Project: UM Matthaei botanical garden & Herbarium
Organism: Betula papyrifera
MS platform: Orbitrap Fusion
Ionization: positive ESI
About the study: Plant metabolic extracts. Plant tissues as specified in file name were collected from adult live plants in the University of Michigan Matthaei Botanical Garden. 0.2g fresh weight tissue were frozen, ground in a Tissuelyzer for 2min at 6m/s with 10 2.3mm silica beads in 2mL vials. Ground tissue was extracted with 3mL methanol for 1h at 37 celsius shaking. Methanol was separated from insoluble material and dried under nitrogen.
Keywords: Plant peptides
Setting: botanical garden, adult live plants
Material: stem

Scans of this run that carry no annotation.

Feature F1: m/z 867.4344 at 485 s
m/z, Height
69.0455, 11
367.1376, 8
585.2659, 8
599.2842, 10
605.2926, 15
627.3712, 9
645.2863, 15
659.3003, 17
665.3145, 48
673.3197, 12
687.3906, 14
705.3090, 33
719.3243, 37
729.3825, 7
733.3414, 19
747.4175, 16
765.3309, 78
779.3459, 79
793.3629, 45
807.4351, 34
849.4271, 7
867.4457, 100

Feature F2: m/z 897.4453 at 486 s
m/z, Height
397.1491, 7
543.2917, 3
547.2884, 3
603.3127, 7
607.3082, 4
625.2492, 7
639.2639, 10
643.3105, 7
663.3342, 29
679.3193, 3
695.3226, 10
703.3318, 12
707.3214, 4
709.3431, 6
723.3569, 100
725.3086, 5
739.3333, 15
763.3524, 22
777.3997, 4
823.3726, 53
837.4197, 9
897.4457, 40

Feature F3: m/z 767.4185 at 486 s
m/z, Height
281.0992, 56
323.1111, 31
339.1046, 14
383.1313, 73
411.1262, 41
453.1727, 14
465.3347, 14
497.1633, 23
509.2405, 21
525.1936, 13
565.3024, 23
593.3307, 91
605.2936, 19
609.2880, 18
629.3644, 13
633.3251, 28
665.3127, 58
689.3829, 14
693.3448, 85
707.3921, 19
749.4044, 15
767.4157, 100

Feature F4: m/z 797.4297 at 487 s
m/z, Height
69.0455, 5
441.1735, 23
469.1681, 19
483.1843, 48
495.1853, 6
499.1785, 32
539.2443, 5
555.2048, 55
569.2226, 7
595.3088, 12
603.3132, 8
609.3309, 5
611.2670, 5
623.3400, 32
625.2848, 7
639.3000, 12
653.3174, 4
663.3358, 25
723.3560, 100
737.4051, 5
779.4203, 7
797.4243, 53

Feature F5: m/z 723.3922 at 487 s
m/z, Height
83.0110, 10
165.0545, 10
281.0996, 32
325.0894, 11
351.1053, 11
385.1105, 73
407.2557, 78
411.1265, 56
424.2593, 11
463.3177, 17
481.3292, 17
495.1871, 7
511.2662, 8
529.2742, 8
549.3065, 11
565.2584, 6
589.2988, 16
645.3547, 6
649.3193, 100
663.3702, 8
705.3853, 10
723.3911, 55

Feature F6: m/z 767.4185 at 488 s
m/z, Height
263.0892, 12
281.0996, 53
283.0793, 7
323.1101, 44
333.2034, 8
339.1052, 16
383.1313, 95
411.1264, 60
509.2363, 20
533.3080, 10
565.2983, 32
573.3031, 10
593.3298, 84
595.2736, 9
609.2885, 18
623.3054, 7
633.3248, 26
689.3870, 8
693.3455, 100
707.3964, 6
749.4069, 15
767.4189, 63

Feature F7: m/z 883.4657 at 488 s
m/z, Height
509.1960, 6
527.2106, 41
555.2052, 35
569.2206, 59
581.2203, 10
585.2160, 38
625.2830, 7
641.2410, 72
649.3582, 9
655.2553, 8
681.3432, 15
683.2892, 7
689.3497, 10
695.3657, 9
709.3764, 52
725.3392, 18
739.3549, 7
749.3719, 25
809.3929, 100
823.4406, 6
865.4514, 9
883.4648, 82

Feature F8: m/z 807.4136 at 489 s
m/z, Height
281.0998, 11
519.2569, 24
549.3170, 7
551.2473, 7
559.2889, 13
565.2633, 25
579.2780, 100
595.2752, 9
599.2831, 15
609.3409, 10
619.3091, 37
627.3519, 9
659.3037, 23
669.3616, 10
678.3209, 8
687.3701, 8
710.3109, 7
719.3246, 62
729.3813, 11
747.3936, 9
789.4036, 8
807.4121, 11

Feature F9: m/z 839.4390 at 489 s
m/z, Height
371.2196, 12
527.2108, 10
529.1880, 18
551.2830, 15
583.2726, 15
597.2883, 50
599.3535, 11
611.3035, 84
613.2541, 15
627.3013, 18
637.3181, 10
651.3353, 70
655.2922, 14
665.3509, 11
667.3313, 18
691.3292, 21
710.3463, 18
711.3185, 24
742.3381, 22
751.3513, 100
779.4143, 14
821.4308, 12

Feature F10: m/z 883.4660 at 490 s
m/z, Height
69.0454, 3
527.2134, 7
555.2048, 6
569.2242, 9
585.2185, 7
629.3298, 5
641.2418, 13
661.3235, 3
681.3468, 5
689.3480, 10
709.3780, 5
721.3402, 7
749.3725, 24
781.3625, 29
795.3771, 6
809.3925, 100
823.4349, 4
865.4539, 7
883.4623, 45

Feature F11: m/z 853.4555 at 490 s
m/z, Height
69.0455, 19
333.2039, 5
349.1261, 7
367.1369, 10
379.3148, 5
409.1476, 23
425.1414, 4
469.1685, 30
497.1635, 15
599.3199, 4
651.3367, 9
659.3431, 11
679.3671, 16
719.3596, 28
751.3511, 8
765.3672, 6
775.4186, 3
779.3823, 100
793.4291, 7
835.4481, 7
835.6965, 7
853.4535, 47

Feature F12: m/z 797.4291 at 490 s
m/z, Height
269.0995, 8
297.0942, 6
311.1102, 14
353.1209, 11
413.1421, 30
441.1367, 18
503.2964, 5
539.2474, 20
563.3205, 22
583.2349, 5
595.3093, 25
603.3138, 9
609.3259, 12
623.3404, 100
625.2819, 6
639.3073, 16
663.3346, 24
677.3869, 5
723.3567, 62
737.4069, 7
779.4205, 6
797.4261, 56

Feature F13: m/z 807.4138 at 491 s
m/z, Height
439.2098, 4
455.2424, 4
499.2302, 13
559.2517, 26
619.2729, 42
679.2938, 100
807.4078, 6

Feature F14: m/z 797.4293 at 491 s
m/z, Height
269.1000, 13
497.2021, 5
503.3007, 5
511.2152, 5
525.2300, 6
535.2867, 6
539.2477, 20
563.3192, 28
595.3095, 23
603.3143, 8
609.3253, 8
623.3405, 100
625.2838, 5
639.3134, 16
653.3107, 4
659.3799, 6
663.3358, 17
719.3981, 5
723.3563, 41
737.4061, 8
779.4184, 5
797.4294, 41

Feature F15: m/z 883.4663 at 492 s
m/z, Height
355.1365, 9
397.1467, 11
439.1582, 10
499.1791, 19
527.1714, 10
555.2040, 6
569.2213, 7
611.2655, 7
625.2831, 19
649.3568, 26
653.3142, 6
665.3172, 6
681.3457, 21
689.3488, 10
695.3622, 12
709.3771, 100
711.3210, 7
725.3512, 20
749.3719, 17
809.3930, 55
823.4417, 9
883.4658, 65

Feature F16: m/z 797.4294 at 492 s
m/z, Height
269.0986, 6
525.2299, 4
535.2861, 4
539.2466, 7
543.2910, 8
563.3201, 11
595.3103, 15
599.3528, 4
603.3140, 24
617.3645, 4
623.3403, 47
639.3145, 7
659.3807, 4
663.3351, 41
677.3901, 5
695.3218, 8
709.3404, 4
719.3983, 4
723.3563, 100
737.4095, 7
779.4230, 5
797.4280, 45

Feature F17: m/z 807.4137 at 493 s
m/z, Height
439.2109, 4
455.2422, 3
499.2299, 13
515.2620, 4
519.2563, 3
559.2527, 26
579.2772, 12
609.3423, 3
619.2725, 40
679.2936, 100
705.3112, 4
747.3862, 4

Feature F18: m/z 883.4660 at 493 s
m/z, Height
355.1364, 13
565.2634, 5
569.2234, 5
583.2357, 5
589.3351, 7
597.2521, 6
611.2683, 7
621.3254, 7
625.2832, 21
649.3561, 29
665.3224, 6
669.2733, 6
681.3456, 26
689.3508, 8
695.3610, 12
709.3769, 100
711.3196, 7
725.3497, 21
749.3716, 15
809.3931, 35
823.4426, 7
883.4658, 48

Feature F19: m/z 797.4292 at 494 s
m/z, Height
72.0127, 5
147.9645, 5
174.0538, 6
196.9639, 7
499.8578, 6
515.2624, 13
567.2792, 13
575.2844, 23
603.3129, 11
623.3385, 10
635.3061, 37
637.0117, 6
663.3331, 16
695.3242, 100
723.3577, 51
733.0779, 7
797.4216, 36

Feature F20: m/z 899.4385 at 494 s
m/z, Height
371.1109, 9
571.1843, 4
585.2005, 4
599.2085, 6
613.2245, 4
627.2437, 4
641.2556, 14
665.3306, 10
669.2850, 3
683.3057, 5
685.2490, 5
697.3181, 18
705.3224, 6
713.2867, 4
725.3517, 73
727.2979, 5
741.3209, 13
765.3466, 26
797.3458, 6
825.3675, 100
839.4148, 5
899.4408, 57

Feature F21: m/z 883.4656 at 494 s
m/z, Height
355.1374, 7
569.3110, 4
611.2683, 4
621.3234, 4
625.2846, 9
629.3309, 13
649.3575, 11
681.3463, 13
685.3911, 4
689.3500, 23
709.3765, 45
725.3435, 9
745.4155, 4
749.3719, 43
763.4219, 4
781.3660, 7
795.3788, 4
805.4393, 4
809.3925, 100
823.4430, 9
865.4579, 4
883.4670, 54

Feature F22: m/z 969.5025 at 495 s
m/z, Height
441.1735, 11
675.3696, 8
683.2837, 7
697.3041, 6
707.3609, 8
711.3184, 17
715.3661, 12
735.3928, 27
751.3641, 6
767.3839, 21
775.3862, 22
781.3948, 7
783.3527, 5
795.4141, 100
797.3557, 6
811.3874, 19
835.4078, 39
891.4669, 5
895.4301, 99
909.4791, 12
951.4929, 7
969.5023, 88

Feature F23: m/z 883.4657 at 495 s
m/z, Height
80.0750, 5
81.9087, 5
109.9331, 5
216.7533, 5
428.8604, 5
601.3029, 14
629.3260, 9
653.3141, 14
661.3236, 13
688.7469, 6
689.3510, 11
709.3712, 9
721.3437, 39
749.3718, 16
781.3629, 100
809.3950, 47
823.4400, 9
883.4624, 62

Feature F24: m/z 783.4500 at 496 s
m/z, Height
69.0455, 8
255.0843, 10
269.0997, 10
311.1106, 5
371.1309, 10
383.1305, 5
397.1475, 10
413.1415, 9
427.1569, 4
457.1688, 5
485.1628, 17
589.3349, 13
609.3608, 25
611.3055, 4
625.3270, 6
649.3553, 38
663.4091, 5
681.3434, 11
705.4191, 6
709.3767, 100
723.4279, 8
783.4502, 52

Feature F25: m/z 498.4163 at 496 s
m/z, Height
153.0035, 18
155.0191, 18
171.0141, 100
194.0302, 5
221.1024, 7
223.1182, 13
239.1131, 36
391.3061, 19
475.4001, 31
498.4232, 5

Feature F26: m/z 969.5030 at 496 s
m/z, Height
441.1737, 3
655.3459, 4
697.3052, 4
715.3690, 9
735.3888, 4
747.3538, 4
753.3643, 5
767.3759, 7
775.3894, 22
795.4127, 24
807.3767, 8
811.3801, 8
835.4084, 44
849.4551, 4
867.3989, 22
881.4138, 4
891.4689, 3
893.4806, 3
895.4297, 100
909.4807, 7
951.4929, 5
969.5001, 61

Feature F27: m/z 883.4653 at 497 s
m/z, Height
355.1362, 8
413.1433, 3
533.2733, 9
569.2181, 7
593.2935, 30
625.2847, 6
653.3147, 100
669.3041, 11
709.3774, 4
749.3702, 4
753.3357, 3
767.3487, 7
781.3608, 5
809.3937, 7
823.4383, 5
883.4639, 32

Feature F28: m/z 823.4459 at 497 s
m/z, Height
355.1366, 34
383.1313, 5
397.1472, 16
413.1426, 12
482.1793, 7
565.2616, 10
569.3089, 4
589.3353, 9
607.3092, 4
621.3244, 17
629.3289, 15
649.3563, 67
665.3163, 9
685.3904, 5
689.3505, 26
703.3979, 6
721.3392, 7
735.3564, 4
737.3763, 4
749.3724, 100
763.4247, 9
805.4359, 6

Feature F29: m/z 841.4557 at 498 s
m/z, Height
427.2823, 10
443.1525, 7
527.2108, 10
529.1911, 8
555.2422, 8
569.2554, 7
583.2733, 27
607.3461, 16
613.2423, 8
623.3300, 6
627.2621, 8
639.3353, 29
641.2772, 7
653.3514, 19
655.3057, 7
667.3665, 100
669.3079, 10
683.3458, 30
707.3613, 11
767.3823, 52
823.4441, 7
841.4539, 55

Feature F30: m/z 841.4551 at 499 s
m/z, Height
427.2823, 10
443.1540, 6
527.2105, 9
529.1893, 7
547.3251, 6
555.2396, 6
569.2591, 6
583.2740, 27
607.3455, 16
613.2450, 7
627.2599, 8
639.3347, 28
653.3528, 9
655.3070, 7
667.3666, 100
669.3109, 10
683.3480, 31
697.3400, 7
707.3618, 18
767.3827, 81
823.4442, 7
841.4554, 58

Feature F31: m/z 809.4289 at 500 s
m/z, Height
281.0995, 10
509.2001, 6
515.3010, 6
523.2131, 6
537.2311, 6
547.2875, 6
551.2482, 20
555.2932, 13
575.3194, 26
607.3093, 24
611.3521, 6
615.3134, 22
635.3405, 100
637.2812, 6
651.3140, 15
671.3764, 8
675.3349, 37
731.4012, 8
735.3563, 98
749.4051, 8
791.4173, 9
809.4294, 53

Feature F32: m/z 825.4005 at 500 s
m/z, Height
297.0734, 6
459.1480, 6
485.1627, 4
525.1746, 4
539.1932, 4
553.2050, 5
567.2188, 15
591.2927, 11
609.2736, 3
623.2829, 22
631.2913, 5
651.3137, 83
667.2879, 13
691.3056, 25
737.3129, 3
747.5077, 3
751.3286, 100
765.3845, 6
807.3958, 5
825.3994, 46

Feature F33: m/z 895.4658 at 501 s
m/z, Height
367.1365, 14
577.2624, 5
601.3354, 8
609.2510, 5
633.3231, 5
637.2827, 19
641.3286, 6
651.2996, 6
661.3564, 30
677.3168, 6
693.3448, 22
695.2896, 5
701.3505, 12
721.3766, 100
723.3198, 6
737.3476, 22
761.3716, 24
817.4360, 6
821.3931, 54
835.4453, 10
877.4531, 6
895.4662, 51

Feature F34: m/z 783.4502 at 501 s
m/z, Height
269.0995, 28
297.0943, 4
311.1099, 25
327.1047, 7
361.2346, 6
371.1312, 68
399.1260, 35
497.2350, 5
525.2662, 9
549.3435, 5
569.2599, 6
581.3251, 5
589.3342, 8
609.3606, 64
611.3023, 5
625.3226, 14
649.3552, 24
681.3479, 8
709.3769, 100
723.4272, 6
765.4406, 8
783.4494, 62

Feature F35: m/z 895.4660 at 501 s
m/z, Height
367.1345, 5
581.3063, 4
601.3320, 3
623.2626, 3
637.2787, 5
641.3297, 11
657.3582, 3
661.3530, 9
693.3479, 10
701.3527, 24
721.3773, 37
733.3455, 3
737.3498, 8
757.4114, 4
761.3718, 39
793.3608, 8
807.3768, 4
817.4299, 5
821.3929, 100
835.4465, 8
877.4515, 5
895.4648, 45

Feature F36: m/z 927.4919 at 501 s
m/z, Height
613.2456, 6
633.3618, 4
669.3054, 15
693.3834, 10
699.2884, 5
709.3585, 5
711.3550, 4
713.2976, 5
725.3725, 13
727.3138, 5
733.3792, 7
739.3862, 5
753.4031, 57
755.3472, 6
769.3824, 20
783.3674, 4
793.3996, 21
839.4111, 5
853.4193, 100
867.4696, 6
909.4808, 6
927.4929, 59

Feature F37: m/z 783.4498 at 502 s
m/z, Height
255.0843, 4
269.0995, 18
311.1106, 21
327.1053, 6
361.2348, 6
371.1315, 46
375.2849, 3
399.1260, 19
525.2666, 5
549.3384, 4
589.3319, 8
595.3467, 5
609.3618, 34
611.3066, 3
625.3360, 7
649.3561, 25
667.3661, 4
681.3403, 8
709.3768, 100
723.4270, 6
765.4417, 5
783.4501, 57

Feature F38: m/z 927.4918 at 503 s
m/z, Height
653.3126, 6
669.3091, 5
673.3554, 4
713.2989, 3
725.3713, 4
733.3732, 6
753.4045, 15
765.3695, 6
769.3740, 8
793.3995, 23
825.3882, 25
839.4043, 5
853.4188, 100
867.4598, 5
909.4813, 5
927.4927, 54

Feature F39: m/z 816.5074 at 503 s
m/z, Height
67.0549, 4
81.0706, 5
95.0862, 5
109.1016, 3
121.1015, 3
165.0547, 15
183.0654, 15
273.2567, 3
315.2676, 6
333.2417, 4
335.2585, 10
435.3256, 6
453.3366, 100
513.3580, 76
570.3853, 7
630.4062, 3
696.3767, 10
756.4007, 6
816.5152, 11

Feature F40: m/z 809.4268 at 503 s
m/z, Height
281.0995, 8
459.2344, 7
495.1823, 6
519.2571, 36
535.2569, 3
551.2479, 7
579.2778, 100
595.2747, 11
611.3545, 3
633.2864, 3
671.3729, 4
693.3101, 7
731.4002, 4
735.3585, 4
749.3964, 8
791.4203, 5
809.4208, 34

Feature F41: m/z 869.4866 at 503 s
m/z, Height
337.1266, 9
355.1362, 29
397.1473, 32
413.1434, 7
425.1419, 5
457.1683, 69
485.1631, 35
611.3046, 8
635.3770, 8
641.2767, 5
655.2950, 6
675.3710, 9
681.3804, 5
695.3979, 57
697.3385, 8
711.3647, 20
735.3918, 25
767.3817, 7
795.4138, 100
809.4604, 7
851.4778, 6
869.4870, 73

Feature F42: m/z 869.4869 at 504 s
m/z, Height
69.0455, 9
337.1260, 8
355.1375, 13
397.1467, 22
413.1437, 6
457.1678, 47
485.1617, 18
611.3066, 4
635.3804, 3
655.2949, 3
667.3614, 3
675.3723, 7
681.3719, 4
695.3966, 27
697.3411, 3
711.3624, 9
735.3878, 20
767.3800, 7
795.4133, 100
809.4608, 4
851.4695, 3
869.4867, 57

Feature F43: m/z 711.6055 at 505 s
m/z, Height
69.0455, 100
157.0148, 5
173.0098, 28
409.2966, 4
459.3234, 55
693.6003, 3
711.6069, 84

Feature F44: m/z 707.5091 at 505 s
m/z, Height
69.0455, 5
171.0136, 1
173.0100, 1
177.0879, 1
341.3017, 1
367.2096, 24
407.3001, 1
423.1824, 1
423.2358, 22
477.4633, 1
569.3374, 1
587.3510, 1
619.3022, 1
647.3749, 3
707.5051, 100

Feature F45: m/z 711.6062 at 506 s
m/z, Height
69.0455, 100
157.0149, 5
173.0098, 27
459.3237, 55
711.6060, 86

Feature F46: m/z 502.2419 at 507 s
m/z, Height
85.0290, 4
91.0396, 5
95.0860, 3
97.0288, 4
219.0517, 4
264.1375, 19
273.1425, 5
317.1790, 19
335.1908, 4
335.2577, 8
345.2103, 45
349.1588, 27
349.6595, 5
363.1745, 19
363.2210, 6
379.1602, 10
397.1708, 5
415.1825, 52
433.1933, 100
438.1981, 13
451.2039, 15
456.2091, 27

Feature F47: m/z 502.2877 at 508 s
m/z, Height
91.0409, 4
317.1787, 14
335.1905, 4
335.2574, 6
345.2102, 29
346.2137, 4
349.1590, 18
349.6597, 4
363.1757, 15
363.2218, 3
379.1604, 11
397.1726, 6
415.1825, 54
433.1933, 100
438.1983, 14
451.2032, 14
456.2091, 23
502.2860, 35

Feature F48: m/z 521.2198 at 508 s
m/z, Height
105.0498, 6
111.0047, 6
112.8651, 6
136.9323, 6
228.9780, 44
246.9884, 17
285.0044, 41
303.0169, 34
311.1908, 9
334.6934, 9
334.7270, 12
429.1720, 29
432.0093, 7
434.1522, 13
447.1818, 64
452.1668, 17
457.1728, 33
465.1906, 38
475.1843, 36
514.0074, 8
521.2203, 100

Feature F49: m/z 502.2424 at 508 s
m/z, Height
317.1788, 5
345.2104, 13
349.1601, 8
363.1743, 5
379.1608, 9
397.1755, 5
415.1823, 53
420.1894, 4
433.1932, 100
438.1982, 11
451.2040, 17
456.2088, 27
461.2215, 3

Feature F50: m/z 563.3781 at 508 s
m/z, Height
131.1073, 4
148.9614, 3
177.0884, 100
193.1205, 7
207.0990, 95
223.1301, 45
223.1503, 4
253.1408, 82
283.1513, 29
285.0055, 6
299.1833, 7
329.1927, 20
369.2234, 7
448.1871, 10
471.1598, 10
481.2216, 14
499.2373, 7
522.2233, 22
556.0355, 5

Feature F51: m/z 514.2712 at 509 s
m/z, Height
178.9266, 5
196.9363, 33
214.9470, 29
219.9525, 100
221.9799, 4
235.9955, 3
237.9626, 30
260.9792, 9

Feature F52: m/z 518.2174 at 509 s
m/z, Height
334.7035, 4
395.1371, 4
411.1277, 8
413.1443, 7
431.1553, 51
436.1602, 17
449.1654, 57
454.1712, 100
472.1819, 31
477.1876, 14

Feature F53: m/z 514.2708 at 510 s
m/z, Height
178.9265, 5
196.9362, 32
214.9469, 29
219.9525, 100
237.9628, 33
250.0107, 3
260.9784, 9
334.7169, 9
